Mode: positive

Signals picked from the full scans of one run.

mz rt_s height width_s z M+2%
594.551 991 9.0e1 9 1 -
324.310 992 1.6e2 5 1 -
580.529 992 8.5e1 10 - -
580.539 994 8.8e1 11 - -
413.236 999 1.4e3 3 - -
414.245 999 4.4e2 4 1 -
803.476 999 3.6e2 3 1 16
391.261 1000 5.9e2 4 1 -
803.469 1000 3.2e2 4 1 17
149.023 1000 1.6e2 4 - -
393.275 1001 3.3e2 4 1 -
608.556 1005 9.0e1 7 - -
541.084 1007 1.2e2 6 1 43
536.128 1007 2.6e2 5 1 48
606.544 1017 9.0e1 13 - -
957.467 1018 2.6e2 5 1 -
321.295 1019 7.2e2 4 1 -
340.762 1019 4.3e2 3 - -
340.148 1019 2.5e2 3 - -
340.253 1019 2.0e2 3 - -
360.309 1019 1.6e2 4 1 -
697.603 1019 1.5e2 3 1 19
303.290 1019 8.6e1 3 - -
675.620 1020 3.1e3 3 1 14
959.483 1020 2.1e3 8 1 -
338.858 1020 1.5e3 4 - -
338.757 1020 6.5e2 3 - -
339.867 1020 4.8e2 3 - -
406.301 1020 4.7e2 4 1 -
340.765 1020 4.3e2 4 - -
339.636 1020 3.8e2 3 - -
228.189 1020 2.1e2 5 1 -
341.284 1020 2.1e2 2 - -
341.137 1020 2.0e2 3 - -
340.908 1020 2.0e2 4 - -
339.774 1020 2.0e2 3 - -
266.162 1020 1.9e2 5 - -
322.305 1020 1.8e2 4 - -
339.496 1020 1.6e2 4 - -
613.441 1020 1.3e2 7 - -
250.167 1020 3.9e2 6 1 -
954.527 1020 3.5e2 7 1 24
312.310 1021 3.8e2 4 1 -
961.486 1022 4.0e2 8 1 -
962.472 1022 1.0e2 5 - -
1027.467 1023 1.4e2 8 1 -
933.439 1023 2.7e2 9 1 26
893.407 1023 1.8e2 10 1 -
594.551 1023 1.1e2 6 - -
853.378 1024 1.5e2 7 - -
662.596 1025 8.6e1 9 - -
419.289 1025 1.9e2 10 1 -
708.458 1026 1.6e2 6 1 -
750.460 1026 5.3e2 6 1 18
685.381 1026 4.0e2 6 1 16
764.472 1026 3.1e2 6 1 -
763.455 1026 1.8e2 6 - -
663.400 1026 1.6e2 4 - -
620.553 1027 9.8e1 9 - -
660.583 1028 8.4e1 15 - -
606.550 1028 1.2e2 12 - -
594.545 1029 1.1e2 5 1 -
632.566 1029 8.8e1 10 - -
648.588 1029 9.7e1 15 - -
618.547 1030 9.6e1 20 - -
676.605 1030 8.8e1 8 - -
441.271 1030 2.7e2 16 1 -
644.558 1030 8.4e1 9 - -
568.533 1031 8.6e1 14 - -
566.526 1032 9.8e1 13 - -
578.520 1034 9.5e1 20 - -
620.562 1034 1.2e2 20 1 -
594.544 1034 1.1e2 4 1 -
622.571 1035 1.2e2 25 1 -
538.493 1035 8.7e1 19 - -
664.608 1035 8.5e1 11 - -
604.533 1035 1.0e2 30 - -
610.576 1035 9.7e1 14 1 -
594.551 1036 1.2e2 15 - -
620.552 1036 1.1e2 5 - -
632.554 1037 1.0e2 7 - -
632.558 1037 8.9e1 9 - -
590.514 1037 8.5e1 12 - -
608.563 1038 1.2e2 25 1 -
606.543 1038 1.2e2 14 - -
592.532 1038 1.1e2 56 - -
596.566 1038 9.8e1 11 - -
419.293 1038 8.5e1 6 - -
634.573 1038 1.1e2 21 - -
596.559 1038 9.1e1 16 - -
564.507 1038 8.7e1 24 - -
621.387 1039 4.0e2 15 1 -
580.533 1040 1.1e2 41 - -
650.595 1040 9.7e1 18 - -
338.325 1041 9.5e1 12 - -
606.552 1041 1.2e2 5 - -
646.570 1042 9.1e1 13 - -
441.270 1042 9.7e1 5 - -
664.616 1042 8.5e1 17 - -
622.574 1043 1.1e2 12 - -
648.584 1043 9.7e1 8 - -
610.570 1043 9.5e1 11 - -
226.946 1044 1.0e2 14 - -
622.389 1045 1.5e2 2 - -
797.441 1046 8.7e3 4 - -
798.456 1046 3.9e3 4 1 8
792.493 1046 1.0e3 3 1 -
731.376 1046 6.9e2 3 1 14
691.346 1046 5.2e2 3 1 -
865.431 1046 4.9e2 4 1 16
613.436 1046 4.0e2 3 - -
1571.891 1046 3.4e2 3 - -
753.339 1046 3.3e2 3 1 -
614.450 1046 2.0e2 4 - -
813.425 1046 1.4e2 4 - -
771.399 1047 1.1e3 3 1 -
821.469 1047 3.3e2 9 1 19
833.401 1047 1.5e2 3 - -
766.426 1047 1.4e2 2 - -
904.428 1047 1.3e2 3 1 -
845.491 1047 8.4e1 3 - -
608.560 1047 1.1e2 12 - -
1021.552 1048 1.8e2 5 1 -
578.520 1049 9.0e1 16 - -
618.540 1050 1.0e2 21 - -
596.554 1050 8.7e1 17 - -
590.516 1050 8.4e1 10 - -
648.583 1050 1.0e2 10 1 -
566.516 1050 9.0e1 18 - -
676.605 1050 8.5e1 12 - -
634.567 1051 1.0e2 7 - -
552.507 1051 9.1e1 25 - -
636.586 1051 1.1e2 26 - -
582.545 1051 9.1e1 10 - -
592.536 1052 9.2e1 7 - -
622.567 1052 1.0e2 19 - -
606.542 1052 1.0e2 14 - -
606.552 1053 1.0e2 7 - -
620.556 1053 1.0e2 13 - -
616.524 1053 8.6e1 8 - -
636.581 1054 9.3e1 2 - -
618.545 1054 9.3e1 12 - -
624.579 1055 8.9e1 6 - -
144.981 1056 3.0e2 3 - -
146.982 1056 1.7e2 4 - -
103.962 1056 9.1e1 5 - -
906.743 1060 1.1e2 10 - -
265.953 1060 1.1e2 9 - -
430.887 1060 2.7e2 12 - -
770.785 1060 1.7e2 10 - -
362.910 1060 1.4e2 10 - -
702.810 1061 1.7e2 10 - -
634.825 1061 1.6e2 11 - -
838.765 1061 1.3e2 7 - -
566.848 1061 1.9e2 9 - -
498.867 1061 1.6e2 11 - -
974.724 1061 9.7e1 8 - -
1042.699 1061 8.4e1 7 - -
362.906 1063 1.6e2 6 - -
226.945 1063 3.5e2 13 - -
580.530 1064 8.7e1 5 - -
620.559 1064 1.1e2 9 - -
592.527 1065 1.0e2 9 - -
608.561 1065 9.3e1 6 - -
634.565 1065 9.3e1 6 - -
594.553 1066 1.0e2 5 - -
634.575 1066 9.6e1 4 - -
632.553 1066 9.0e1 23 - -
648.588 1068 9.4e1 9 - -
636.586 1068 8.7e1 6 - -
103.962 1068 9.0e1 7 - -
490.783 1069 5.2e2 2 - -
453.753 1069 2.7e2 2 - -
486.788 1069 1.5e2 3 - -
960.488 1069 9.0e1 3 - -
149.955 1069 2.8e2 2 - -
111.523 1069 1.5e2 2 - -
182.962 1070 2.3e2 2 - -
223.984 1070 1.4e2 5 - -
115.969 1070 1.2e2 3 - -
243.876 1070 2.1e2 3 - -
245.867 1070 9.6e1 4 - -
284.899 1070 9.0e1 4 - -
241.875 1073 5.1e2 6 1 -
282.899 1073 1.1e2 4 - -
213.885 1073 1.0e2 7 - -
258.877 1073 1.5e2 4 - -
128.954 1076 1.9e2 19 - -
158.960 1076 4.4e2 19 1 -
111.979 1077 1.1e2 18 - -
110.021 1078 2.0e2 18 - -
154.990 1079 1.7e2 13 - -
130.968 1080 2.7e2 21 - -
234.939 1080 9.0e1 4 - -
186.952 1082 8.9e1 9 - -
193.918 1084 8.7e1 19 - -
113.964 1085 6.0e2 30 - -
141.957 1091 6.0e2 51 - -
246.855 1092 1.3e2 21 - -
